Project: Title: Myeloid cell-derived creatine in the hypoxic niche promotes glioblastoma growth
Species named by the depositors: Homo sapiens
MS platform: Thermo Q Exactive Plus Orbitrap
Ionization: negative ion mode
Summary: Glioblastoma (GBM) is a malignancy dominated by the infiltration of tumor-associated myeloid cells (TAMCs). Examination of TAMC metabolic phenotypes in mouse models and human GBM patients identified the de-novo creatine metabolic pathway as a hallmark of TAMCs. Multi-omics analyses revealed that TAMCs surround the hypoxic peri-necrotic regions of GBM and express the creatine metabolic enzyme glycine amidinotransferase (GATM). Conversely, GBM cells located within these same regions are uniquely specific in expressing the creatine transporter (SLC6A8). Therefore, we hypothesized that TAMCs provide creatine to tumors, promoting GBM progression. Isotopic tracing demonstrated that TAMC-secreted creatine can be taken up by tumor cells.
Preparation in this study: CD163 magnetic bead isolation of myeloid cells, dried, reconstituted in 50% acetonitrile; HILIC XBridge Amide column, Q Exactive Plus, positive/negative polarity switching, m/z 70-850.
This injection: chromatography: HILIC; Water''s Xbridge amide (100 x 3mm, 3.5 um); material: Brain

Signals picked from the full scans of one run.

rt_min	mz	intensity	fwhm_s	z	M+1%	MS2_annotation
3.20	410.2738	1.6e7	8	-	-
3.20	463.2255	1.3e7	8	1	26
3.20	241.2172	7.5e6	8	-	-
3.20	386.2736	7.5e6	6	-	-
3.23	227.2017	7.6e7	8	1	15
3.23	225.1860	2.2e7	8	1	15
3.23	345.2438	1.1e7	10	1	17
3.23	379.2047	9.9e6	12	-	-
3.23	249.1859	6.0e6	10	1	15
3.23	135.0451	5.9e6	10	-	-
3.23	162.9029	3.7e6	6	-	-
3.23	271.2278	3.5e6	6	-	-
3.26	343.2280	8.9e7	10	1	22
3.26	182.0459	1.6e7	8	-	-
3.26	144.0454	6.1e6	8	-	-
3.30	109.0042	1.3e7	39	-	-
3.30	223.1703	1.3e7	8	1	18
3.30	136.9992	7.9e6	31	-	-
3.30	490.2962	7.2e6	8	-	-
3.30	321.2437	7.1e6	12	-	-
3.30	151.0148	4.5e6	47	-	-
3.30	355.2048	4.3e6	10	1	22
3.30	121.0294	3.8e6	12	-	-
3.33	112.9855	3.5e8	12	1	2
3.33	319.2280	1.4e8	10	1	21	C20H31O3-
3.33	226.9784	4.7e7	10	1	5	C4HF6O4-
3.33	264.9342	3.4e7	8	1	6
3.33	248.9603	2.1e7	10	-	-
3.33	68.9957	1.6e7	12	-	-
3.33	199.1703	1.5e7	8	1	12
3.33	293.2121	1.3e7	10	1	19
3.33	299.2592	7.5e6	10	1	22
3.33	466.2963	4.7e6	8	-	-
3.36	297.2434	2.3e7	10	1	21
3.36	149.9945	1.6e7	59	-	-
3.36	317.2124	5.0e6	10	1	23
3.36	128.0353	3.8e6	86	-	-
3.39	295.2279	1.2e8	8	1	18
3.39	442.2965	1.0e7	8	1	25
3.39	309.2072	7.0e6	8	1	22
3.39	126.9050	6.4e6	8	-	-
3.39	197.1546	5.7e6	8	1	18
3.39	350.2703	5.5e6	8	-	-
3.43	271.2278	2.5e7	10	1	17
3.43	269.2121	1.7e7	10	1	18
3.43	303.1966	1.5e7	10	1	20
3.43	89.0244	5.2e6	27	-	-
3.43	418.2966	3.8e6	8	-	-
3.49	267.1965	1.6e7	8	1	13
3.49	109.0042	1.1e7	14	-	-
3.52	361.2386	1.3e7	16	1	23
3.52	279.1967	8.9e6	14	1	19
3.52	112.0516	4.2e6	62	-	-
3.56	131.0614	4.8e7	8	1	8
3.56	243.1964	3.5e7	8	1	15
3.56	293.1758	8.2e6	8	1	17
3.56	336.2545	4.0e6	8	-	-
3.59	311.2228	1.9e7	10	1	18
3.59	241.1809	1.7e7	8	1	15
3.59	447.1345	1.7e7	8	1	20
3.59	239.1653	9.5e6	8	-	-
3.59	157.1234	4.9e6	10	-	-
3.59	312.2544	3.7e6	8	-	-
3.62	359.2230	7.5e6	10	-	-
3.65	315.2542	4.0e7	8	1	19
3.65	215.1652	2.8e7	6	-	-
3.65	211.0104	2.4e7	8	-	-
3.65	313.2385	2.1e7	8	1	18
3.65	366.2652	6.2e6	6	-	-
3.65	337.2385	5.8e6	16	-	-
3.65	335.2229	5.7e6	8	1	23
3.65	82.9536	4.7e6	6	-	-
3.65	449.1505	4.7e6	8	-	-
3.69	507.2729	5.1e7	6	1	24
3.69	483.2729	2.4e7	6	-	-
3.69	511.3042	2.4e7	6	-	-
3.69	253.1445	1.7e7	6	-	-
3.69	509.2893	1.4e7	6	-	-
3.69	213.1496	1.4e7	6	-	-
3.69	221.0819	5.7e6	6	-	-
3.69	143.1077	5.0e6	8	-	-
3.69	379.2496	4.1e6	10	1	23
3.69	533.2885	3.9e6	6	-	-
3.69	351.2181	3.5e6	12	-	-
3.72	163.0765	1.6e8	6	-	-
3.72	377.2337	4.0e7	10	1	23
3.72	353.2337	3.9e7	8	1	21
3.72	187.1340	2.3e7	8	1	10
3.72	437.1951	7.2e6	8	1	21
3.72	375.2181	7.2e6	10	1	24
3.72	461.1950	6.3e6	8	1	35
3.75	524.2781	1.4e8	6	1	28
3.75	626.3487	3.6e7	6	1	37
3.75	329.2335	3.1e7	10	1	17
3.75	82.9541	2.0e7	8	-	-
3.75	436.2837	1.0e7	6	-	-
3.75	393.2286	8.3e6	6	-	-
3.75	129.0557	8.0e6	10	1	7
3.75	582.3788	7.7e6	6	-	-
3.75	337.2023	7.5e6	6	1	19
3.75	84.9511	6.6e6	18	-	-
3.75	480.3099	6.6e6	6	-	-
3.75	452.2784	6.4e6	6	-	-
3.75	462.2991	5.8e6	6	-	-
3.75	538.3511	5.0e6	6	-	-
3.75	413.1953	4.7e6	8	-	-
3.75	602.3473	4.1e6	6	-	-
3.78	242.1762	4.2e6	6	-	-
3.85	141.0170	4.3e6	10	-	-
3.88	89.0244	6.1e6	8	-	-
3.88	60.0170	4.6e6	6	-	-
3.95	141.0169	4.4e6	22	-	-
3.95	60.0170	4.2e6	12	-	-
4.08	60.0171	3.9e6	18	-	-
4.11	61.9882	1.0e7	22	-	-
4.11	89.0244	6.4e6	14	-	-
4.11	112.9855	4.4e6	22	-	-
4.11	146.9659	3.6e6	18	-	-
4.21	89.0244	6.2e6	14	-	-	C3H5O3-
4.31	112.9855	4.7e6	12	-	-
4.41	112.0516	3.7e6	12	-	-
4.44	60.0172	4.3e6	10	1	2
4.47	125.0356	9.3e6	43	1	6
4.50	112.9855	4.6e6	35	-	-
4.57	60.0170	4.1e6	12	1	2
4.60	71.0138	7.2e6	8	-	-
4.63	109.0042	1.1e7	35	-	-
4.67	60.0170	4.1e6	8	-	-
4.70	121.0294	1.7e8	51	1	0
4.70	122.0328	1.4e7	41	1	3
4.70	112.0515	4.1e6	82	-	-
4.73	89.0244	2.6e7	29	1	3
4.73	193.0717	1.2e7	29	1	8
4.73	71.0138	8.7e6	27	1	3
4.73	115.0400	5.7e6	31	1	6	C5H7O3-
4.73	199.0014	3.8e6	51	-	-
4.77	133.0506	1.6e7	31	1	5
4.77	169.0273	6.3e6	31	1	6
4.77	179.0561	4.8e6	33	1	7
4.77	60.0170	4.7e6	39	-	-
4.77	255.0874	4.1e6	27	1	14
4.93	129.0193	5.6e6	77	1	5	C5H5O4-
4.96	111.0199	8.6e7	8	-	-
5.13	80.9167	3.8e6	10	-	-
5.19	111.0199	1.8e8	27	1	5
5.39	89.0244	5.9e6	8	-	-
5.45	109.0043	8.4e6	8	-	-
5.55	524.2779	8.5e6	12	1	28
5.55	202.1085	8.4e6	43	1	9
5.55	141.0169	4.1e6	12	-	-
5.62	89.0244	6.0e6	16	-	-
5.68	109.0042	8.3e6	18	-	-
5.72	201.0171	5.1e6	49	1	4
5.75	89.0244	6.5e6	6	-	-
5.78	141.0169	4.6e6	14	-	-
5.85	122.9757	7.8e6	41	-	-
5.88	185.0222	4.6e6	27	-	-
5.88	191.0197	3.8e6	23	1	8	C6H7O7-
5.91	109.0042	7.8e6	8	-	-
5.94	184.0979	5.3e6	31	1	9
5.98	197.0316	6.0e6	20	1	6
6.04	220.0648	3.3e6	29	1	12
6.07	87.0087	6.9e6	23	1	3	C3H3O3-
6.11	141.0169	5.3e6	20	-	-
6.11	60.0170	4.3e6	72	-	-
6.14	193.0717	5.2e6	20	1	7
6.17	188.0928	7.5e6	18	1	8
6.20	89.0244	9.2e6	27	-	-
6.24	151.0612	2.5e7	20	1	6
6.24	147.0299	4.0e6	23	1	7	C5H7O5-
6.27	172.0615	1.1e7	22	1	7
6.30	199.0378	1.3e7	16	1	6
6.33	128.0353	4.5e6	137	-	-	C5H6NO3-
6.40	112.0515	9.1e6	8	-	-
6.40	161.0091	4.4e6	27	1	6
6.43	71.0138	8.4e6	6	-	-
6.47	89.0244	1.0e7	16	-	-
6.56	112.0516	2.2e7	16	1	5
6.56	156.9908	1.4e7	176	-	-
6.56	141.0169	9.2e6	27	1	5
6.56	71.0138	7.4e6	14	1	4
6.56	109.0042	6.2e6	14	-	-
6.63	134.8946	5.2e6	8	-	-
6.66	185.0222	1.1e8	31	1	6
6.66	178.0179	1.6e7	10	1	5
6.66	281.0545	1.3e7	10	1	9
6.66	166.0179	9.6e6	18	1	6
6.66	131.0349	6.7e6	18	-	-
6.66	252.0877	5.7e6	8	1	13
6.66	212.0694	4.0e6	10	-	-
6.66	170.0823	3.7e6	20	1	7
6.69	208.9345	6.1e6	12	-	-
6.69	411.1081	4.9e6	8	1	18
6.69	241.1193	3.8e6	12	1	15
6.86	157.0366	1.1e7	18	1	4	C4H6N4O3 [M-H]-
6.95	94.9904	5.6e6	14	1	3
6.99	124.9913	5.5e6	8	-	-
7.02	128.0353	9.2e7	16	1	5	C5H6NO3-
7.02	139.9845	2.3e7	10	-	-
7.02	220.0032	5.4e6	10	-	-
7.05	149.0455	2.4e7	20	1	6
7.05	209.0666	1.5e7	12	1	8
7.05	131.0098	1.2e7	8	1	7
7.05	112.9855	6.4e6	25	-	-
7.05	228.0877	4.9e6	10	-	-
7.05	195.0509	3.4e6	16	-	-
7.08	151.0261	2.9e7	14	1	5	C5H3N4O2-
7.08	119.0349	2.0e7	10	-	-
7.08	229.0483	1.0e7	10	1	7
7.08	133.0506	9.3e6	10	1	5
7.08	227.1037	8.3e6	10	1	11
7.08	121.0294	7.8e6	19	1	9
7.08	168.0433	7.6e6	8	1	4
7.08	188.0564	7.5e6	10	1	8
7.08	253.0928	5.5e6	12	1	11
7.12	160.0615	1.7e7	8	1	6
7.12	111.0199	6.5e6	77	-	-
7.12	134.8946	4.5e6	12	-	-
7.15	156.9908	1.1e7	14	1	5
7.15	141.0169	9.1e6	14	1	5
7.15	328.0959	6.6e6	14	1	17
7.15	155.0017	5.6e6	17	-	-
7.25	89.0243	1.3e8	6	-	-
7.25	296.1141	1.3e7	12	1	14
7.25	181.0273	8.3e6	12	-	-
7.25	231.1349	6.6e6	14	-	-
7.25	220.0648	6.5e6	10	-	-
7.25	332.0908	5.0e6	14	1	18
7.25	232.0462	4.5e6	10	-	-
7.25	308.1383	3.3e6	10	-	-
7.28	145.0506	6.4e8	10	1	8
7.28	203.0826	1.6e8	17	1	12	Tryptophan, C11H12N2O2 [M-H]-
7.28	127.0400	1.6e7	12	-	-
7.28	239.0592	1.3e7	15	1	13
7.28	191.0197	9.4e6	10	-	-
7.28	232.0825	7.5e6	15	-	-
7.31	165.0749	9.3e7	17	1	3
7.31	129.0193	9.8e6	10	-	-	C5H5O4-
7.31	235.0822	9.6e6	8	-	-
7.31	368.1617	8.8e6	15	1	28
7.31	164.0641	6.9e6	12	-	-
7.31	200.0483	6.0e6	17	1	14
7.31	142.0509	5.8e6	12	-	-
7.31	294.1111	4.5e6	10	-	-
7.31	145.0444	3.9e6	10	-	-
7.31	243.0679	3.8e6	8	-	-
7.34	258.1345	4.4e7	15	1	12
7.34	89.0233	2.3e7	10	-	-
7.34	232.1189	5.0e6	12	-	-
7.34	89.0469	4.5e6	12	-	-
7.34	166.0755	3.6e6	17	-	-
7.37	89.0243	1.4e9	12	1	2
7.37	187.0419	9.8e7	12	1	7
7.37	292.1189	8.0e7	10	1	16
7.37	186.0455	2.4e7	12	-	-
7.37	179.0561	2.1e7	10	-	-
7.37	217.0118	7.2e6	10	-	-
7.37	293.1142	7.0e6	10	-	-
7.37	407.1727	6.8e6	14	-	-
7.37	103.0400	6.7e6	14	-	-	C4H7O3-
7.37	254.1033	6.1e6	10	-	-
7.41	164.0717	9.4e8	17	-	-
7.41	221.0122	1.0e8	12	1	5
7.41	190.0720	2.6e7	8	-	-
7.41	329.1508	7.1e6	14	-	-
7.41	258.1451	5.7e6	10	-	-
7.41	219.0193	4.4e6	10	-	-
7.41	215.0326	3.8e6	10	-	-
7.41	235.0393	3.4e6	8	-	-
7.44	240.0546	9.2e7	8	1	7
7.44	262.0249	2.4e7	10	-	-
7.44	262.1294	2.4e7	17	1	11
7.44	298.9895	1.1e7	10	-	-
7.44	293.0333	8.8e6	12	-	-
7.44	298.1063	7.7e6	12	-	-
7.44	295.1664	5.3e6	10	-	-
7.44	201.1244	5.0e6	10	-	-
7.44	260.0595	4.6e6	15	-	-
7.44	223.0820	4.0e6	15	-	-
7.47	176.0022	1.7e7	10	-	-
7.50	239.0706	1.7e7	14	-	-
7.50	130.0510	1.5e7	10	-	-
7.50	130.0820	1.4e7	14	-	-
7.50	189.0403	1.4e7	10	-	-
7.50	218.1134	3.7e6	12	-	-
7.50	252.0876	3.7e6	10	-	-
7.50	130.2438	3.6e6	19	-	-
7.50	477.2450	3.6e6	10	-	-
7.54	130.0873	2.5e9	29	1	0
7.54	218.1032	5.9e8	12	1	10	pantothenic acid, C9H17NO5 [M-H]-
7.54	437.2143	2.0e8	8	1	19
7.54	131.0906	1.6e8	27	1	7
7.54	254.0800	1.3e8	12	1	9
7.54	261.1817	1.1e7	12	1	11
7.54	481.2403	4.0e6	8	-	-
7.57	130.0912	1.4e7	31	-	-
7.57	131.0843	9.2e6	29	-	-
7.57	130.0466	7.5e6	14	-	-
7.57	130.0937	6.4e6	33	-	-
7.57	130.1267	6.2e6	23	-	-
7.57	188.0927	4.6e6	14	-	-
7.57	299.1378	4.3e6	23	1	25
7.60	163.0248	7.7e6	10	-	-
7.60	338.1459	4.5e6	8	-	-
7.60	288.1564	4.1e6	12	-	-
7.63	199.0376	1.1e7	10	-	-
7.63	269.0543	9.6e6	10	-	-
7.63	217.1192	9.4e6	16	1	12
7.67	146.0458	9.0e6	10	-	-
7.67	109.0042	7.8e6	29	-	-
7.67	96.9696	4.6e6	19	-	-
7.70	172.0615	1.8e7	10	-	-
7.70	136.9992	3.5e6	21	-	-
7.73	119.0349	8.8e7	12	1	4
7.73	160.0615	7.2e7	10	1	6
7.73	149.0454	1.1e7	8	-	-
7.73	228.0642	1.0e7	25	-	-
7.73	226.0752	1.0e7	25	-	-
7.73	149.9944	9.3e6	43	-	-
7.73	244.1300	7.2e6	16	-	-
7.73	132.0919	7.2e6	25	-	-
7.73	212.0904	5.5e6	29	-	-
7.76	196.0284	9.1e7	10	1	6
7.76	130.0825	1.4e7	23	-	-
7.76	243.0621	1.2e7	14	1	14	Pseudouridine, C9H12N2O6 [M-H]-
7.79	187.1087	9.7e6	14	-	-
7.79	130.0829	9.2e6	25	-	-
7.79	282.1557	9.2e6	12	-	-
7.79	130.0481	5.3e6	17	-	-
7.83	187.0378	4.4e7	14	1	6
7.83	244.1189	2.8e7	15	1	11
7.83	151.0611	2.5e7	15	1	6
7.83	103.0399	1.2e7	6	1	9
7.83	211.0822	7.6e6	15	1	9
7.83	212.0234	3.6e6	8	-	-
7.86	152.9958	9.0e7	10	1	3
7.86	256.0593	2.9e7	14	1	9
7.86	176.0564	1.2e7	8	-	-
7.86	116.0352	8.0e6	10	-	-
7.86	238.0389	7.4e6	10	-	-
7.86	276.0910	5.9e6	17	-	-
7.86	201.0535	3.4e6	12	-	-
7.89	213.0074	8.1e6	10	-	-
7.89	258.0748	8.0e6	10	-	-
7.89	300.1122	3.7e6	10	-	-
7.92	217.0828	9.4e6	10	-	-
7.92	248.1138	8.8e6	12	1	12
7.92	147.0662	8.8e6	10	-	-	C6H11O4-
7.92	226.0390	3.6e6	12	-	-
7.96	75.0087	4.8e7	8	1	1
7.96	144.0302	3.1e7	8	1	5	C5H6NO4-
7.96	146.0459	2.0e7	14	1	5
7.96	126.0196	1.4e7	8	-	-
7.96	131.0349	5.4e6	33	-	-
7.96	199.0724	4.7e6	14	-	-
7.96	292.1189	3.9e6	8	-	-
7.96	280.1037	3.6e6	10	-	-
7.99	128.0353	3.7e8	8	1	6
7.99	257.0778	2.7e7	6	-	-	C10H13N2O6-
7.99	165.0192	2.5e7	12	1	7
7.99	349.1253	8.7e6	8	-	-
7.99	158.0458	7.5e6	10	-	-
7.99	121.0294	7.4e6	25	1	10
7.99	184.0727	6.1e6	8	-	-
7.99	199.0376	5.6e6	8	-	-
7.99	193.0353	5.6e6	8	-	-
8.02	105.0192	1.6e8	10	1	3
8.02	149.0455	3.6e7	10	1	7
8.02	308.0986	3.5e7	23	1	12
8.02	171.0662	3.0e7	8	-	-
8.02	132.0301	6.2e6	8	-	-	C4H6NO4-
8.02	234.0617	4.6e6	8	-	-
8.02	184.0614	3.6e6	8	-	-
8.05	148.0437	5.6e8	19	1	5
8.05	326.1094	5.3e6	10	-	-
8.05	297.0947	4.0e6	15	-	-
8.08	148.0374	4.0e6	12	-	-
8.08	246.0206	3.4e6	19	-	-
8.12	328.1072	5.0e7	8	1	13
8.12	163.0248	7.7e6	21	-	-
8.12	143.0348	3.8e6	8	-	-
8.12	213.0171	3.5e6	37	-	-
8.15	215.0327	1.8e8	15	1	6
8.15	155.0017	8.6e6	44	-	-
8.15	187.1087	4.0e6	15	1	12
8.18	113.0244	3.9e6	21	-	-
8.18	60.0170	3.4e6	58	-	-
8.21	315.0932	5.0e6	15	-	-
8.25	143.0349	4.0e6	13	1	7
8.28	128.0353	5.3e7	10	-	-
8.28	360.1301	3.6e7	8	1	10
8.28	135.0299	3.1e7	15	1	4
8.28	161.0455	9.4e6	23	-	-
8.28	239.0771	6.9e6	21	-	-
8.28	399.0966	6.8e6	8	-	-
8.28	367.1054	3.7e6	10	-	-
8.31	180.0666	3.2e8	17	1	10	Tyrosine, C9H11NO3 [M-H]-
8.31	179.0561	7.9e7	21	1	8
8.31	285.0827	4.2e7	8	-	-
8.31	188.0928	5.0e6	21	-	-
